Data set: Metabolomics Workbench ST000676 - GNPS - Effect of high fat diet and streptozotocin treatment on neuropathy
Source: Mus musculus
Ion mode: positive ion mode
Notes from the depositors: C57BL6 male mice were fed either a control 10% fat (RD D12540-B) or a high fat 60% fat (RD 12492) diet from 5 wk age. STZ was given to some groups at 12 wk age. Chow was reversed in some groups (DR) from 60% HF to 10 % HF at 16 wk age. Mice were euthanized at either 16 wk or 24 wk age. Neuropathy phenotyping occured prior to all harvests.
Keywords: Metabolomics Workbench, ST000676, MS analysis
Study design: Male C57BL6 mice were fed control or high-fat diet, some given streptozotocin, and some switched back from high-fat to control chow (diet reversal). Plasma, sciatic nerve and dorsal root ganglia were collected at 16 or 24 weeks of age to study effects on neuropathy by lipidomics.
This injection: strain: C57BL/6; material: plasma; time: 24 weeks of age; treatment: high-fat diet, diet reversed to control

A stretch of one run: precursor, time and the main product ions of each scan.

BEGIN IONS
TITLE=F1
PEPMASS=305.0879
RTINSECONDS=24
305.0865 999
120.9761 392
140.9345 52
222.9066 37
112.8952 30
246.9502 29
223.1354 26
222.9403 25
244.9568 23
187.0001 20
104.9915 18
114.8908 17
261.1036 17
80.9478 15
82.9459 14
138.9351 11
261.0891 10
206.9884 9
END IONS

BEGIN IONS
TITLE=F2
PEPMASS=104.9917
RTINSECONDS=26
64.0172 999
104.9917 759
77.0395 112
51.0230 26
50.0185 24
59.0725 12
51.0294 10
END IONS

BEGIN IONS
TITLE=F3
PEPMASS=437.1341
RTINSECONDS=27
437.1343 999
211.0120 131
211.0688 18
339.1553 9
295.0121 9
377.0645 8
339.1131 8
420.2437 7
355.1533 6
136.9402 6
355.0670 5
END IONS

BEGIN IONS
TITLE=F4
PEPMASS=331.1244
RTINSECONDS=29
271.1026 999
104.9921 925
331.1236 681
296.2300 11
END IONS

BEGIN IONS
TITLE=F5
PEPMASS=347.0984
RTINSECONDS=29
120.9661 999
287.0773 785
347.0995 606
303.0294 17
329.2115 12
285.0244 11
END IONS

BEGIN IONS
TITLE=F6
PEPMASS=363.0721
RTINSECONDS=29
136.9393 999
363.0723 311
303.0499 291
346.0155 76
114.8927 31
302.0200 21
258.0319 13
END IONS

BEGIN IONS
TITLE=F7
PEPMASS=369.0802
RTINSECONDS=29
369.0789 999
301.1399 82
287.1227 66
287.0888 34
112.8941 30
351.2054 30
309.0598 28
279.0113 28
287.1608 25
307.0854 25
105.0704 25
303.1121 16
309.1679 14
309.0457 12
120.9627 12
309.0919 11
325.0137 11
249.1091 10
END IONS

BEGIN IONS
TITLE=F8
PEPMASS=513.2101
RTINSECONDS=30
287.0767 999
453.1637 336
287.1610 127
455.1722 108
437.1917 86
477.1915 38
451.0784 26
144.9285 20
511.5023 18
369.0689 14
END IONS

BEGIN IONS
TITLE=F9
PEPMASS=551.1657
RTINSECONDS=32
453.1681 999
447.1183 337
325.1745 120
425.1385 97
325.0486 85
469.1611 55
98.9226 38
303.1209 35
303.0529 19
325.1083 19
507.0318 16
491.1434 15
409.1631 15
307.1652 15
121.0030 14
455.1631 14
438.2024 12
489.1026 10
END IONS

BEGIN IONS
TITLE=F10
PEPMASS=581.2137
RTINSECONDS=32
128.9532 999
355.0857 590
519.2197 557
581.2206 342
355.1367 338
453.1676 305
293.0861 249
477.1519 151
425.1404 127
455.1644 106
355.1827 77
409.1626 43
437.1902 40
271.1017 34
303.1237 33
317.1170 27
519.0941 25
303.1385 24
END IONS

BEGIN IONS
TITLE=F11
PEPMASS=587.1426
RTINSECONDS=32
361.0126 999
112.8960 223
513.1223 185
453.1658 121
361.1434 76
527.0873 53
511.1424 48
361.1720 46
409.1554 45
361.1215 42
525.0116 40
437.1988 40
361.2295 39
524.9773 34
525.1288 32
361.0954 32
551.1766 29
527.1913 28
END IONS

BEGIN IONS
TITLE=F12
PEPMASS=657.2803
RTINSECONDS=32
409.1644 999
657.2759 600
431.1442 261
453.1659 48
595.1901 39
616.1771 34
425.1347 29
437.1896 28
595.1155 24
431.0813 20
613.2051 19
426.1462 18
454.1606 16
431.2083 15
594.9410 14
327.0383 13
430.9306 13
597.1130 12
END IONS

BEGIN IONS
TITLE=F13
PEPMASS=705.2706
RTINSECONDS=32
425.1378 999
453.1679 612
437.1950 283
479.1322 188
455.1706 160
409.1623 151
645.1756 122
427.1363 113
454.1801 103
705.2687 96
318.3005 96
438.1952 71
319.3112 64
456.1682 62
439.2138 61
459.1673 49
687.0728 44
319.0919 42
END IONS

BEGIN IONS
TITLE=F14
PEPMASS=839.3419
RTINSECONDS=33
453.1671 999
425.1356 650
839.3416 121
451.7288 18
END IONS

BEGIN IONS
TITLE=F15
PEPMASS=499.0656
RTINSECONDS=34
425.1364 999
439.2034 220
112.8950 115
273.1069 58
366.0273 58
272.1020 36
273.1405 35
436.9981 32
59.0621 30
271.0945 29
365.1250 26
439.1331 26
273.0555 25
441.1949 20
481.2491 17
438.9195 16
273.0727 16
348.3063 14
END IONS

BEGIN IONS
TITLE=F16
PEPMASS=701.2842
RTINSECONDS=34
453.1669 999
437.1923 822
701.2797 393
455.1660 41
475.1557 33
581.2390 27
249.1179 19
454.1812 12
454.1577 11
435.8355 11
451.7331 10
416.2122 10
END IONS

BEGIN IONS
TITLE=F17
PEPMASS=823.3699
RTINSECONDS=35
437.1932 999
409.1620 275
823.3666 255
END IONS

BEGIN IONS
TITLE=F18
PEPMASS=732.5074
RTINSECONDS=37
318.3006 999
454.1706 432
453.1684 260
732.5134 51
438.2066 49
437.1933 42
317.2831 18
316.2801 18
415.2067 16
END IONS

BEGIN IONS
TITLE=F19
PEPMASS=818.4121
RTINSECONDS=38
415.2123 999
432.2388 522
387.1811 291
818.4134 272
404.2074 166
119.0854 92
281.1380 60
135.0797 25
267.1230 20
397.2012 16
295.1163 15
105.0700 13
END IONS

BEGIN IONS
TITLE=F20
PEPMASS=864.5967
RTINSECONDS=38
416.2145 999
415.2073 876
432.2375 823
417.2181 778
433.2396 596
434.2468 403
453.1687 190
864.5979 168
449.2403 161
450.2287 140
297.1329 138
431.2078 137
437.1919 133
450.2856 121
438.2056 120
298.1347 116
279.1203 108
119.0866 107
END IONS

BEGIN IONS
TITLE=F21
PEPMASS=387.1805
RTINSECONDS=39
387.1862 999
105.0699 589
331.1308 395
175.0151 134
121.0647 103
267.1215 54
275.0678 41
369.1915 32
147.0660 24
119.0495 19
231.0774 18
129.0537 18
77.0382 17
133.0648 16
93.0700 16
281.1042 15
79.0545 14
227.0432 13
END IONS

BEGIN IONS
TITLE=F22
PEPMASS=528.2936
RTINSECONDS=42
415.2118 999
528.2972 372
119.0855 342
468.1347 170
327.1994 169
135.0804 108
394.0820 95
281.1410 66
260.0107 50
511.3804 41
493.3603 37
493.3866 32
133.0844 31
511.4045 24
114.0896 22
290.0294 19
133.0643 16
295.1100 16
END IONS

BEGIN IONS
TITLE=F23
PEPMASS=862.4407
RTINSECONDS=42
415.2111 999
432.2377 457
862.4410 448
431.2087 362
297.1343 245
448.2349 225
119.0854 93
281.1367 54
430.2375 53
416.2126 48
447.2625 40
446.2514 35
429.2273 34
417.2216 32
279.1230 29
433.2470 29
135.0805 27
133.0660 24
END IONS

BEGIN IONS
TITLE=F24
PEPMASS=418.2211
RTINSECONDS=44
418.2209 999
119.0854 418
120.0892 395
121.0923 112
135.0801 70
136.0848 44
133.0653 35
191.1056 31
209.1164 28
137.0866 23
122.0952 22
284.1479 22
400.2087 22
267.1257 17
249.1120 17
107.0854 14
283.1437 14
298.1264 12
END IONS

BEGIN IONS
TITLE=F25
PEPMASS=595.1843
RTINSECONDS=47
535.1599 999
595.1806 160
437.1939 56
401.0868 45
317.1171 27
206.9946 11
453.1692 11
475.1447 10
END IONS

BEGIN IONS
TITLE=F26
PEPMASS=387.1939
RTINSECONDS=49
387.1951 999
331.1316 882
370.1857 563
314.1225 391
175.0149 280
313.1228 116
275.0678 92
231.0785 42
83.0490 37
258.0643 33
227.0470 33
133.0635 24
105.0714 20
257.0556 18
173.1300 15
119.0866 12
184.1239 11
71.0515 11
END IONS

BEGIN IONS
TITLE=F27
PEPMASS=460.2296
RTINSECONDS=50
415.2140 999
119.0858 591
443.2100 205
135.0803 205
281.1381 131
443.2473 64
147.1167 31
133.0642 29
460.2268 25
107.0867 25
397.1997 25
295.1171 23
129.0550 23
147.0631 19
341.1891 12
413.8914 11
END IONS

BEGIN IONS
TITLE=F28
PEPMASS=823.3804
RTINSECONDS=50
437.1953 999
823.3820 593
409.1720 281
438.1973 40
455.1689 27
439.2012 26
453.1713 23
408.1880 23
407.1826 18
454.1710 12
END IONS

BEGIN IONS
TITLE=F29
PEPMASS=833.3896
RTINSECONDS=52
419.1829 999
833.3840 416
437.1939 205
773.3970 35
435.1609 12
416.2155 11
END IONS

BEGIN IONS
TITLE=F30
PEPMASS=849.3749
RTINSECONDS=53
435.1685 999
437.1932 656
849.3792 477
416.2151 298
417.2187 281
418.2214 127
415.2135 125
434.2445 86
433.2436 80
453.1699 74
435.2441 54
432.2388 41
119.0859 33
120.0891 17
282.1402 16
281.1412 15
END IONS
